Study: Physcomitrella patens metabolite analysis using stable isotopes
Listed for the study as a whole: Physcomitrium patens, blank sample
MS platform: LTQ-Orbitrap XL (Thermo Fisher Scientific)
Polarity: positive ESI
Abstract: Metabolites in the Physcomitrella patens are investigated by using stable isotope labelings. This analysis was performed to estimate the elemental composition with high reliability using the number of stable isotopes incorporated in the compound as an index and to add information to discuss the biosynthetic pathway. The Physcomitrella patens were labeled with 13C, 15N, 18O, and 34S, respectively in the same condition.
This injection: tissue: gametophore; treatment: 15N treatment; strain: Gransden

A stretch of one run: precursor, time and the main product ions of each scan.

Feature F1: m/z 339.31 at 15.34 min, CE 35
{"MZ": [182.12, 210.20, 252.28, 280.27], "i": [13, 454, 75, 1000]}

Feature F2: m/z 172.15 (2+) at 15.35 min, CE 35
{"MZ": [58.01, 59.02, 60.01, 61.06, 141.21, 142.26, 213.20, 239.22, 240.24, 241.24, 252.27, 253.22, 254.23, 255.25, 256.29, 267.25, 269.24, 281.29, 282.24, 283.29, 284.26, 285.28], "i": [60, 371, 482, 239, 34, 176, 41, 48, 52, 189, 56, 245, 247, 1000, 177, 27, 117, 52, 85, 342, 87, 37]}

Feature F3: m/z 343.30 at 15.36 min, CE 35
{"MZ": [185.24, 195.99, 197.19, 213.17, 255.30, 283.20], "i": [11, 10, 11, 477, 70, 1000]}

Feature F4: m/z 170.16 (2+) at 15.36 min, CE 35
{"MZ": [58.01, 59.05, 60.03, 72.17, 86.08, 112.70, 140.65, 141.26, 182.29, 210.29, 225.20, 238.25, 239.36, 252.20, 253.22, 266.21, 267.26, 268.26, 280.31, 281.17, 282.27], "i": [237, 330, 186, 13, 13, 22, 112, 21, 34, 39, 18, 200, 21, 1000, 170, 61, 14, 14, 308, 76, 29]}

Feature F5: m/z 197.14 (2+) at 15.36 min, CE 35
{"MZ": [59.01, 60.07, 61.10, 73.09, 107.03, 108.08, 128.24, 129.17, 219.27, 226.20, 227.24, 228.11, 235.22, 290.24, 291.21, 292.17, 304.11, 305.25, 321.34, 332.47, 333.33, 334.29], "i": [209, 126, 35, 35, 1000, 61, 97, 302, 29, 188, 633, 74, 32, 347, 983, 171, 52, 112, 63, 25, 113, 33]}

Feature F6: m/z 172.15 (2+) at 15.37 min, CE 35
{"MZ": [58.99, 60.03, 61.08, 73.11, 87.08, 114.24, 142.12, 183.14, 185.19, 187.01, 213.24, 228.26, 241.24, 242.29, 255.21, 256.23, 257.36, 269.23, 271.25, 283.25, 284.33, 285.37], "i": [285, 395, 205, 29, 16, 14, 141, 14, 20, 12, 64, 21, 323, 39, 1000, 176, 16, 104, 26, 359, 101, 32]}

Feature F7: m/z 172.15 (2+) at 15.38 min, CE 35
{"MZ": [58.11, 59.00, 60.04, 61.05, 114.11, 141.31, 142.25, 213.26, 239.26, 240.29, 241.26, 242.25, 253.32, 254.28, 255.24, 256.22, 269.30, 281.26, 282.39, 283.24, 284.35, 285.36], "i": [57, 417, 454, 201, 49, 60, 71, 33, 65, 85, 289, 56, 185, 258, 1000, 161, 75, 89, 76, 278, 105, 35]}

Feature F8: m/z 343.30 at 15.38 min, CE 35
{"MZ": [185.23, 196.16, 197.22, 213.18, 255.28, 283.20], "i": [13, 13, 13, 423, 71, 1000]}

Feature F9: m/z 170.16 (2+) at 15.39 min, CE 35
{"MZ": [58.02, 59.02, 60.05, 112.75, 140.67, 182.30, 183.45, 210.29, 211.12, 225.13, 238.21, 239.41, 252.26, 253.19, 266.24, 267.29, 268.46, 280.25, 281.33, 282.39], "i": [274, 453, 203, 33, 168, 25, 11, 52, 13, 16, 378, 59, 1000, 191, 86, 32, 11, 355, 84, 26]}

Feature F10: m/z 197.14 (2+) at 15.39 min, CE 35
{"MZ": [59.12, 60.11, 61.14, 107.06, 108.16, 128.07, 129.10, 226.35, 227.18, 228.29, 235.16, 290.21, 291.22, 292.29, 304.22, 305.28, 320.30, 321.29, 332.44, 333.30, 334.23, 335.20], "i": [139, 187, 36, 854, 66, 76, 276, 182, 559, 58, 38, 317, 1000, 126, 43, 110, 27, 65, 24, 80, 33, 29]}

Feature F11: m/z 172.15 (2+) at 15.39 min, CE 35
{"MZ": [59.00, 60.02, 61.00, 114.00, 142.15, 142.75, 183.02, 185.27, 187.28, 213.16, 228.32, 241.20, 242.16, 255.22, 256.33, 268.70, 269.38, 271.29, 283.19, 284.30, 285.34, 286.19], "i": [272, 448, 205, 26, 96, 15, 20, 18, 13, 31, 19, 445, 98, 1000, 190, 12, 74, 16, 322, 104, 65, 12]}

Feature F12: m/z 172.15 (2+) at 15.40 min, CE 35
{"MZ": [58.17, 59.01, 60.03, 61.04, 140.95, 142.11, 183.29, 213.21, 239.20, 240.45, 241.26, 242.27, 252.37, 253.24, 254.33, 255.22, 256.22, 269.28, 281.22, 282.36, 283.28, 284.32], "i": [82, 456, 607, 255, 33, 102, 54, 48, 109, 182, 668, 89, 41, 164, 302, 1000, 165, 98, 95, 103, 350, 119]}
